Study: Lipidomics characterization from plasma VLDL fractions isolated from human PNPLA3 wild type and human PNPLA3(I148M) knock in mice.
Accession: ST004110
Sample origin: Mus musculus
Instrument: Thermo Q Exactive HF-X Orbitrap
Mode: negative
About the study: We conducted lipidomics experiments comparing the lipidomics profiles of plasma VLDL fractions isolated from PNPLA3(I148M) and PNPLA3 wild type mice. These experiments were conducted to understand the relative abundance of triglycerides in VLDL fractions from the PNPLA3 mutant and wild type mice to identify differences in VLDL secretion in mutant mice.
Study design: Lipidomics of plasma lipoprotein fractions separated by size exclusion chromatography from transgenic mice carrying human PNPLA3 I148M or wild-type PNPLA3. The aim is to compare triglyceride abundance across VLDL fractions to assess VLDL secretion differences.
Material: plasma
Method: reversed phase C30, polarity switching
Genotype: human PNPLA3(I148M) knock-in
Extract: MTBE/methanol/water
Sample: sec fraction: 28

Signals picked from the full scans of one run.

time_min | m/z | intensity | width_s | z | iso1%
14.55 | 207.6480 | 6.7e5 | 11 | - | -
14.55 | 207.6544 | 4.3e5 | 11 | 2 | 20
14.57 | 898.5814 | 3.0e6 | 12 | 1 | 46
14.60 | 966.5682 | 4.6e5 | 17 | 1 | 46
14.63 | 766.5412 | 5.3e6 | 7 | 1 | 48
14.67 | 248.8984 | 7.1e5 | 23 | - | -
14.76 | 248.9024 | 7.8e5 | 6 | - | -
14.82 | 249.0455 | 8.5e5 | 47 | - | -
14.86 | 742.5413 | 2.3e6 | 8 | 1 | 49
14.86 | 560.8766 | 4.2e5 | 6 | - | -
14.88 | 346.8723 | 1.3e6 | 5 | - | -
14.88 | 348.8699 | 9.5e5 | 5 | - | -
14.88 | 356.9014 | 4.8e5 | 6 | - | -
14.97 | 880.6095 | 8.0e5 | 9 | 1 | 54
14.97 | 818.5938 | 7.7e5 | 11 | 1 | 46
14.98 | 248.9009 | 7.7e5 | 12 | - | -
15.00 | 856.6094 | 8.0e6 | 12 | 1 | 56
15.00 | 344.9795 | 7.2e5 | 255 | - | -
15.03 | 249.0493 | 6.6e5 | 9 | - | -
15.03 | 924.5972 | 4.6e5 | 12 | 1 | 55
15.04 | 864.6144 | 4.8e5 | 12 | 1 | 50
15.05 | 774.5463 | 5.0e6 | 7 | 1 | 51
15.07 | 248.9647 | 1.2e6 | 10 | - | -
15.16 | 790.5989 | 8.7e5 | 17 | 1 | 57
15.22 | 248.9048 | 6.4e5 | 15 | - | -
15.25 | 868.6094 | 7.4e5 | 11 | 1 | 60
15.34 | 776.5619 | 4.7e6 | 7 | 1 | 50
15.38 | 248.9643 | 1.3e6 | 21 | - | -
15.43 | 249.0488 | 6.7e5 | 7 | - | -
15.46 | 750.5462 | 3.0e6 | 7 | 1 | 43
15.48 | 346.8723 | 1.3e6 | 5 | - | -
15.48 | 348.8700 | 1.1e6 | 5 | - | -
15.48 | 356.9013 | 5.0e5 | 5 | - | -
15.48 | 560.8766 | 4.2e5 | 6 | - | -
15.49 | 844.6093 | 1.7e6 | 12 | 1 | 54
15.49 | 840.6145 | 5.7e5 | 13 | 1 | 55
15.52 | 249.0423 | 5.3e5 | 7 | - | -
15.61 | 829.6464 | 2.1e6 | 10 | 1 | 57
15.61 | 249.0453 | 8.0e5 | 9 | - | -
15.61 | 248.9056 | 4.3e5 | 10 | - | -
15.65 | 346.8723 | 1.4e6 | 5 | - | -
15.65 | 348.8701 | 1.2e6 | 5 | - | -
15.69 | 248.9644 | 1.1e6 | 13 | - | -
15.72 | 726.5462 | 8.6e5 | 7 | 1 | 43
15.72 | 249.0491 | 6.5e5 | 11 | - | -
15.72 | 816.6149 | 4.8e5 | 12 | 1 | 49
15.73 | 752.5618 | 2.7e6 | 7 | 1 | 46
15.73 | 806.5940 | 1.6e6 | 11 | 1 | 45
15.78 | 803.6306 | 1.2e6 | 10 | 1 | 47
15.79 | 900.5968 | 6.2e5 | 12 | 1 | 55
15.80 | 832.6098 | 1.0e7 | 12 | 1 | 52
15.80 | 249.0421 | 6.0e5 | 15 | - | -
15.80 | 212.9107 | 4.7e5 | 6 | - | -
15.82 | 346.8723 | 1.3e6 | 5 | - | -
15.85 | 855.6619 | 5.2e6 | 11 | 1 | 53
15.95 | 248.8982 | 7.8e5 | 14 | - | -
15.97 | 728.5619 | 1.5e6 | 7 | 1 | 50
15.98 | 346.8723 | 1.4e6 | 8 | - | -
15.98 | 348.8700 | 1.0e6 | 9 | - | -
15.98 | 356.9013 | 5.1e5 | 9 | - | -
16.06 | 248.9642 | 1.2e6 | 19 | - | -
16.06 | 882.6250 | 5.5e5 | 11 | 1 | 49
16.10 | 829.6464 | 1.9e6 | 10 | 1 | 48
16.19 | 346.8722 | 1.3e6 | 8 | - | -
16.19 | 348.8700 | 8.9e5 | 8 | - | -
16.27 | 858.6251 | 9.7e5 | 12 | 1 | 55
16.27 | 248.9046 | 6.2e5 | 22 | - | -
16.33 | 249.0454 | 8.1e5 | 46 | - | -
16.36 | 843.6619 | 1.3e6 | 10 | 1 | 55
16.36 | 348.8699 | 8.5e5 | 7 | - | -
16.48 | 248.8971 | 5.2e5 | 13 | - | -
16.49 | 280.9400 | 4.6e5 | 60 | - | -
16.52 | 249.0490 | 7.9e5 | 15 | - | -
16.54 | 346.8723 | 1.4e6 | 7 | - | -
16.54 | 356.9011 | 4.9e5 | 7 | - | -
16.55 | 348.8700 | 1.1e6 | 7 | - | -
16.60 | 802.5780 | 1.9e6 | 7 | 1 | 49
16.60 | 817.6467 | 5.9e5 | 11 | 1 | 52
16.67 | 249.0463 | 8.2e5 | 9 | - | -
16.67 | 780.5935 | 6.5e5 | 7 | 1 | 37
16.70 | 384.9360 | 4.4e5 | 61 | - | -
16.81 | 804.5936 | 2.1e6 | 7 | 1 | 52
16.84 | 843.6622 | 5.3e5 | 10 | 1 | 58
16.85 | 346.8722 | 1.0e6 | 4 | - | -
16.85 | 348.8699 | 7.1e5 | 4 | - | -
16.90 | 778.5774 | 1.1e6 | 8 | 1 | 54
16.96 | 857.6776 | 2.0e7 | 9 | 1 | 52
16.96 | 925.6651 | 1.3e6 | 11 | 1 | 53
16.96 | 346.8722 | 7.7e5 | 4 | - | -
16.96 | 730.5772 | 5.8e5 | 7 | 1 | 50
16.96 | 348.8699 | 5.6e5 | 4 | - | -
16.96 | 813.5999 | 4.7e5 | 9 | 1 | 50
16.97 | 248.9017 | 8.3e5 | 76 | - | -
17.11 | 713.6220 | 6.8e5 | 8 | 1 | 52
17.12 | 780.5933 | 2.5e6 | 6 | 1 | 51
17.12 | 249.0428 | 6.7e5 | 5 | - | -
17.15 | 854.6748 | 1.6e6 | 6 | 1 | 55
17.16 | 346.8723 | 7.9e5 | 3 | - | -
17.16 | 249.0486 | 7.1e5 | 4 | - | -
17.16 | 348.8699 | 5.9e5 | 3 | - | -
